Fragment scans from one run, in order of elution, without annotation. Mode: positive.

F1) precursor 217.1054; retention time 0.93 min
95.050 7
96.940 11
117.971 6
146.962 6
177.053 10
179.051 11
181.042 10
193.964 4
217.106 100

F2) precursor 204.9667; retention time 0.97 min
87.043 47
118.998 34
145.928 47
162.965 46
163.110 38
177.979 46
181.037 100
181.951 38
182.081 35
183.078 70

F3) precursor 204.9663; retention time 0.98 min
143.108 42
161.066 83
163.032 100
181.014 45
181.940 43
182.070 44
183.083 42
187.029 31
187.098 35
187.952 27

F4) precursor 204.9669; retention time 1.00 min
114.970 84
135.942 42
143.049 47
161.065 47
163.940 100
181.043 44
183.083 86
186.032 36
189.050 45

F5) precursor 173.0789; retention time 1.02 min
84.960 26
107.953 10
115.003 9
131.048 8
132.005 12
149.938 9
150.014 13
153.088 8
167.948 13
173.077 100

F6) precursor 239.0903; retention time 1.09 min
89.063 20
133.087 19
136.906 8
152.950 6
169.934 9
181.052 6
192.063 7
197.024 7
231.942 12
239.091 100

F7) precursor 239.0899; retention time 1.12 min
81.070 30
91.053 15
107.070 25
113.133 14
160.953 9
169.938 9
196.914 15
214.921 9
221.130 12
239.088 100

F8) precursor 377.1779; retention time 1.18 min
227.200 10
238.999 6
243.084 6
266.883 6
313.039 7
318.910 9
331.162 7
355.199 14
375.121 6
377.183 100

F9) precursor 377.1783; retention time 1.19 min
177.035 7
222.936 8
227.192 10
233.150 7
313.151 8
324.885 9
353.941 13
358.227 9
375.191 16
377.179 100

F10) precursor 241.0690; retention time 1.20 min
117.981 12
133.939 11
134.087 12
148.116 17
175.988 12
181.045 29
198.927 14
212.937 13
217.014 12
241.071 100

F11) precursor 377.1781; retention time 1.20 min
151.996 7
201.763 6
218.986 7
227.203 8
247.052 7
338.206 6
340.867 7
355.193 12
375.160 6
377.181 100

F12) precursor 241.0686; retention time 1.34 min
137.097 11
159.065 17
173.015 12
181.049 64
182.053 15
199.061 11
212.965 10
229.081 11
234.934 10
241.070 100

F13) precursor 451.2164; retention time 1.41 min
83.046 3
97.105 4
97.971 3
305.164 3
319.148 3
410.903 3
425.347 3
433.025 5
435.956 3
451.214 100

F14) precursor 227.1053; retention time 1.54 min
90.946 7
118.941 8
126.041 10
139.050 10
156.973 8
167.905 10
181.936 8
183.079 8
207.060 14
227.104 100

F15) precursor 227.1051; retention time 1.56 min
100.992 11
128.938 22
139.055 19
153.963 12
159.970 17
161.065 14
181.948 16
204.093 12
204.969 36
227.104 100

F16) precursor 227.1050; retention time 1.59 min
114.971 14
119.001 19
161.971 19
176.936 9
181.950 21
192.093 10
207.056 20
208.100 10
225.065 12
227.107 100

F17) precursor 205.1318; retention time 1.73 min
86.964 5
88.967 7
162.994 4
163.944 3
176.019 4
178.092 3
178.119 18
196.118 4
196.139 6
205.133 100

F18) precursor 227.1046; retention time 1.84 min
99.046 15
105.015 15
114.969 17
125.965 16
135.990 14
161.944 15
180.103 13
204.970 14
210.926 15
227.101 100

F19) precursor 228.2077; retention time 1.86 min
89.938 15
91.954 18
100.992 16
114.967 22
163.941 53
181.038 41
181.951 100
182.039 18
203.980 22
204.960 27

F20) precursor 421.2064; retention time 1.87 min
159.005 7
165.136 7
183.050 7
301.065 9
331.214 7
336.178 7
349.229 11
360.206 11
375.201 15
421.206 100

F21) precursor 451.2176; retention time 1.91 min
87.043 3
98.902 3
182.094 3
271.336 2
276.113 2
285.114 10
286.127 3
393.215 14
394.210 3
451.215 100

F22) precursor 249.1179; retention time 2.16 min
115.055 9
151.122 9
155.023 9
163.033 8
181.043 15
205.099 9
225.931 10
227.105 9
232.114 11
249.119 100

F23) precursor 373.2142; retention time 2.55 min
89.059 100
90.062 9
101.061 8
117.089 6
124.081 10
133.085 44
144.077 25
147.062 10
166.093 12
177.111 23

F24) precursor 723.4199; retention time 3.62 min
225.159 6
227.201 13
309.258 6
391.281 6
411.250 100
412.256 35
413.267 28
414.272 6
721.432 11
723.416 40

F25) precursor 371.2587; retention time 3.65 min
119.084 16
145.101 30
147.117 55
165.128 13
211.145 16
213.165 17
307.245 21
325.253 100
353.249 22
371.261 73

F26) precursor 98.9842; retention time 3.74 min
96.111 5
98.984 100

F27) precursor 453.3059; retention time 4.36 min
80.054 2
87.044 5
89.059 32
95.086 2
133.085 23
177.113 7
183.175 2
227.201 100
228.204 13
313.271 2

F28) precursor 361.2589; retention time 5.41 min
83.084 3
95.083 3
189.092 2
227.202 100
228.205 15
255.231 25
256.235 2

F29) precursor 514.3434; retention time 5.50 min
89.060 19
95.085 3
133.087 15
144.077 4
166.090 3
239.236 4
283.264 100
284.267 23
377.216 3
421.239 3

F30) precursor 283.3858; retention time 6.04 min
83.120 41
89.095 35
95.127 100
99.121 46
109.149 100
120.871 68
121.151 72
125.150 56
135.149 53
177.193 68

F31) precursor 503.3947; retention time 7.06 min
95.085 2
171.139 91
172.141 10
199.169 6
227.202 100
228.204 12
229.207 2
311.295 7

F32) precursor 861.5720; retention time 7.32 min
171.138 17
199.168 4
202.151 2
227.202 21
255.234 3
283.264 21
311.296 2
859.494 2
859.575 57
861.572 100

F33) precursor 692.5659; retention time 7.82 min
143.107 5
171.136 11
199.167 7
227.201 100
228.205 14
255.231 8
283.264 15
311.293 10
552.534 7
692.572 45

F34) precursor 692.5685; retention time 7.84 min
143.106 8
171.141 10
199.170 5
227.201 100
228.205 15
255.234 7
283.269 10
311.299 5
367.362 4
692.571 29

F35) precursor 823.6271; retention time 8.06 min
171.137 3
199.170 20
227.201 100
228.205 16
255.233 98
256.236 18
264.270 2
283.263 16
284.265 4
387.311 3

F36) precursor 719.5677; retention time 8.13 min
227.201 100
228.205 14
255.233 97
256.236 16

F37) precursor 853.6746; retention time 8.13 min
199.169 1
227.201 4
255.233 4
283.263 8
284.267 3
311.297 7
312.297 4
807.991 1
849.724 2
853.675 100

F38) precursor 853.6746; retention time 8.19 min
227.202 2
255.231 2
283.263 6
284.266 3
311.296 5
312.298 3
808.001 1
849.724 2
850.730 1
853.675 100

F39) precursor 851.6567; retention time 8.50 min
227.201 83
228.204 13
255.233 68
256.236 11
283.264 100
284.267 19
285.269 3
311.295 10
807.998 2
848.723 3

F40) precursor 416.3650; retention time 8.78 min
122.073 4
123.080 8
135.082 4
150.067 12
151.075 100
152.080 8
173.094 5
177.089 11
191.106 12
416.367 81

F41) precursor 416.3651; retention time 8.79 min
123.080 8
135.081 8
150.068 10
151.076 100
152.080 12
165.091 7
177.090 17
191.106 18
205.120 7
416.365 98

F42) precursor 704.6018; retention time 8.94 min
184.073 15
227.202 100
228.205 26
255.234 23
283.263 44
284.270 20
309.281 60
310.282 29
702.582 14
704.602 61

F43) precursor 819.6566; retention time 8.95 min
227.201 32
228.206 4
255.233 98
256.236 17
283.264 100
284.267 18
311.295 29
312.299 5

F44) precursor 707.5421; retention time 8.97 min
184.071 1
227.201 2
283.264 2
284.267 1
309.280 2
507.366 1
704.503 2
704.550 2
704.603 3
707.544 100

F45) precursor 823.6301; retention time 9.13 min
227.201 7
255.232 11
256.236 5
283.265 5
309.282 3
311.296 6
312.305 4
820.690 23
821.694 11
823.629 100

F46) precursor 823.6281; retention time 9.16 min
227.200 4
228.205 3
255.230 7
283.265 5
309.278 2
310.286 2
311.292 6
820.687 16
821.696 7
823.628 100

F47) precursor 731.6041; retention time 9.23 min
95.085 4
227.200 89
228.205 13
255.232 92
256.236 28
283.264 100
284.265 28
311.294 77
312.298 20
313.301 3

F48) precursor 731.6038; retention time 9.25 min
81.069 3
227.201 84
228.205 10
255.232 80
256.236 16
283.263 100
284.268 16
311.295 74
312.297 17

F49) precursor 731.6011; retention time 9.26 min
227.201 100
228.202 10
255.232 81
256.238 19
257.233 3
283.264 96
284.266 18
311.294 95
312.299 20
687.448 4

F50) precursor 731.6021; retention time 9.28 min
123.117 4
227.202 86
228.204 12
255.232 85
256.235 13
283.265 100
284.269 15
311.295 89
312.299 20
313.294 5

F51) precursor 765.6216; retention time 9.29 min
102.125 1
133.086 1
309.276 1
311.295 4
384.146 1
400.299 1
435.350 1
763.515 2
763.604 1
765.623 100

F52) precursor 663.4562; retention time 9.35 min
327.076 38
383.142 45
384.145 21
439.205 92
495.270 70
496.278 22
551.326 40
607.388 100
608.400 49
663.457 91

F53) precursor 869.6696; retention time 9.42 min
283.264 5
284.266 3
285.272 1
311.297 1
593.278 1
613.428 1
681.894 1
865.715 3
866.727 2
869.672 100

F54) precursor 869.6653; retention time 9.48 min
227.206 1
283.263 5
284.266 2
417.197 1
865.727 1
866.724 1
869.669 100

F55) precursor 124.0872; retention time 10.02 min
123.091 22
123.187 5
124.088 100

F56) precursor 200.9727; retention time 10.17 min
102.947 15
132.957 25
137.962 18
152.950 10
155.975 30
156.981 28
159.941 12
173.108 11
177.957 20
200.974 100

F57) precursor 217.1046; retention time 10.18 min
135.095 15
217.106 100

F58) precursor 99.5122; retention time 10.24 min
74.938 10
88.004 22
97.011 100
97.511 27
99.513 14

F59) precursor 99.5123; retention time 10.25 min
88.005 18
89.947 3
94.945 4
96.009 10
97.009 100
98.005 2

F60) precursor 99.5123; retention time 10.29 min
78.997 4
86.970 3
87.004 86
88.005 26
88.026 3
90.947 3
92.947 4
96.009 100
97.010 100
98.009 12

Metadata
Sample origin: Homo sapiens
Acquired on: maXis
Preparation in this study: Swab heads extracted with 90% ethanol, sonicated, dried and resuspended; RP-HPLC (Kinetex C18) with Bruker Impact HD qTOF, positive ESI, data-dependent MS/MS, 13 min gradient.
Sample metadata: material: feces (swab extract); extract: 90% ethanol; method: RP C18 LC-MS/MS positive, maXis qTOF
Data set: AMG 500 antibiotics 09222016
Tags: Fecal, American Gut, antibiotic
